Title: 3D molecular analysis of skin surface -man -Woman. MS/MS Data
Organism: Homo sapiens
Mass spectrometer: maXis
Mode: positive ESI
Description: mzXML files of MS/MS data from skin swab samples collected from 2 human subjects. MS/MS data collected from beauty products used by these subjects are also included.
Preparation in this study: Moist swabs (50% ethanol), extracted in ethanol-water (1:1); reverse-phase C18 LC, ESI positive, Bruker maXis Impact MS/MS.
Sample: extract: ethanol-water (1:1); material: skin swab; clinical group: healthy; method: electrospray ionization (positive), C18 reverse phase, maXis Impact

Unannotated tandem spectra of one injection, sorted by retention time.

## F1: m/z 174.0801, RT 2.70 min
strong (>30%): 97.068 113.025 125.982 126.034 128.984 132.005 133.009 156.063 158.003 158.119
medium (5-30%): 115.038 155.102

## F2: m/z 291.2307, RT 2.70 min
strong (>30%): 97.093 160.133 240.107
medium (5-30%): 131.990 137.166 140.104 144.104 159.842 175.941 195.897 197.978 207.106 245.013 248.063 272.066 273.216 273.930 274.224 281.963 289.124

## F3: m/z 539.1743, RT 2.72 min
strong (>30%): 181.048 233.042 248.979 273.035 313.094 314.105 317.178 341.229 343.040 343.221 369.178 372.735 379.179 382.924 390.957 429.934 449.935 477.305 489.491 491.103 498.509 500.997 511.380 515.266 522.419 522.929 537.182
medium (5-30%): 378.877

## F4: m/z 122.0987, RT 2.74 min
strong (>30%): 96.099 112.012 122.099

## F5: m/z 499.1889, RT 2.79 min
strong (>30%): 256.971 499.193
medium (5-30%): 123.047 134.999 139.018 169.048 243.011 350.016 387.239 392.106 438.859 441.281 442.285 442.858 450.251 481.776

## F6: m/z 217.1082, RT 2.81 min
strong (>30%): 217.105
medium (5-30%): 91.943 104.074 128.059 130.903 133.986 142.097 155.059 158.962 173.078 174.121 174.987 176.932 178.124 183.213 183.970 199.060 204.878 215.056 215.100

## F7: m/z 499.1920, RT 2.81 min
strong (>30%): 197.994 257.999 293.071 356.302 363.996 428.264 442.017 480.371 499.188
medium (5-30%): 183.065 372.197 414.412
weak (<5%): 394.249

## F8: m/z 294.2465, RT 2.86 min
strong (>30%): 160.133
medium (5-30%): 102.094 102.984 146.970 161.137 169.118 216.132 225.091 229.058 232.857 235.043 245.967 252.120 253.864 265.748 265.936 282.691

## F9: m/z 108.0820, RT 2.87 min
strong (>30%): 89.505 91.499 98.509
medium (5-30%): 75.158

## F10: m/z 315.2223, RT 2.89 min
strong (>30%): 98.987 131.001 134.976 153.017 158.942 171.106 215.161 251.106 269.920 269.988 279.132 299.091 313.189 315.225
medium (5-30%): 104.139 135.083 180.997 220.992 221.030 248.028 265.936 295.176

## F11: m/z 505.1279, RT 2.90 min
strong (>30%): 505.130
medium (5-30%): 121.098 134.090 163.038 200.850 233.173 238.893 248.951 257.108 297.142 313.189 321.995 328.098 346.088 352.990 364.744 379.435 382.924 400.227 405.063 413.161 414.923 415.264 435.219 445.073 447.128 449.239 503.311

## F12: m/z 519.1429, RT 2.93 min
strong (>30%): 102.980 140.064 151.037 435.997 519.136
medium (5-30%): 137.062 191.089 201.127 218.944 231.063 233.821 282.899 303.939 318.111 370.951 371.031 371.779 382.165 391.693 399.213 416.863 444.951 480.485 481.747 508.015 510.000 511.817
